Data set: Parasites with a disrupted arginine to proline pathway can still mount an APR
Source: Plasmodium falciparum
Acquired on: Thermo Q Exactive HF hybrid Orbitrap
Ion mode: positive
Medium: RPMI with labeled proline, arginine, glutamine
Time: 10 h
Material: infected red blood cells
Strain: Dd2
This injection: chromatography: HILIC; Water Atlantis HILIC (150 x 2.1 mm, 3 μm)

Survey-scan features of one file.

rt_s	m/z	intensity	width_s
315	788.542	1.2e6	3
315	794.590	8.7e5	4
315	777.563	5.2e5	4
315	339.288	1.9e6	4
315	589.518	1.0e6	4
315	597.487	9.8e5	4
315	173.021	7.8e5	2
315	771.514	6.8e5	4
315	337.273	5.6e5	3
315	627.534	1.4e6	4
315	773.531	1.0e6	3
315	98.984	5.5e5	3
315	98.512	3.8e5	5
315	629.550	3.6e5	4
316	573.487	1.8e6	3
316	749.531	1.7e6	3
316	764.541	1.5e6	3
316	591.534	1.3e6	4
316	563.502	8.0e5	3
316	747.516	7.2e5	3
316	550.491	5.3e5	3
316	653.550	4.9e5	5
316	762.525	4.8e5	3
316	313.273	3.3e5	4
316	449.148	4.4e5	3
316	158.027	1.7e6	3
316	261.036	6.8e5	2
316	549.487	1.3e6	3
316	493.388	7.4e5	3
316	466.175	3.5e5	3
317	467.372	5.3e5	3
317	74.096	4.1e5	9
318	137.046	1.3e6	2
318	186.221	1.4e6	4
318	300.201	6.6e5	4
318	283.174	6.0e5	4
318	616.175	6.6e5	21
319	98.512	7.4e5	11
319	110.020	5.0e5	9
319	186.222	1.2e6	1
319	172.956	4.7e5	15
320	196.169	2.4e6	7
320	158.027	1.9e6	4
320	216.085	1.0e6	9
320	100.075	2.7e6	1
321	100.076	2.8e6	2
322	186.221	1.2e6	13
322	147.040	3.6e5	2
323	100.075	3.1e6	3
323	196.170	2.7e6	3
324	527.402	4.5e5	4
325	269.976	4.7e5	11
325	158.027	2.5e6	2
325	216.085	1.3e6	12
325	141.000	8.8e5	19
326	80.948	3.8e5	14
326	339.288	3.6e5	4
326	100.075	3.1e6	4
326	196.169	2.9e6	3
326	250.987	1.3e6	9
327	147.040	4.7e5	1
327	195.088	6.1e5	24
327	158.027	2.3e6	2
327	118.065	8.6e5	17
328	100.076	2.9e6	2
328	265.003	4.5e5	16
329	279.093	1.2e6	86
329	250.987	1.7e6	4
329	284.098	8.4e5	5
329	172.133	8.3e5	37
330	182.985	5.4e5	13
330	141.958	4.4e5	13
330	158.027	2.2e6	2
331	250.987	1.5e6	3
331	152.056	8.4e5	4
331	74.096	8.0e5	18
331	163.133	6.2e5	49
331	197.173	4.3e5	19
331	124.087	3.0e6	2
332	100.076	3.1e6	1
332	100.075	3.0e6	1
332	158.027	2.2e6	2
333	100.075	2.9e6	1
333	776.557	2.4e6	3
333	774.540	9.3e5	3
333	549.415	5.3e5	3
333	186.221	6.3e5	2
333	196.169	3.0e6	8
333	158.027	1.9e6	1
333	199.188	6.0e5	20
334	100.075	2.9e6	1
334	216.085	9.9e5	2
334	141.000	6.9e5	1
334	778.572	3.1e6	3
334	153.053	3.8e5	1
335	748.525	1.7e6	3
335	197.173	4.1e5	6
335	100.075	2.8e6	5
335	204.086	4.6e5	9
335	790.536	9.0e5	3
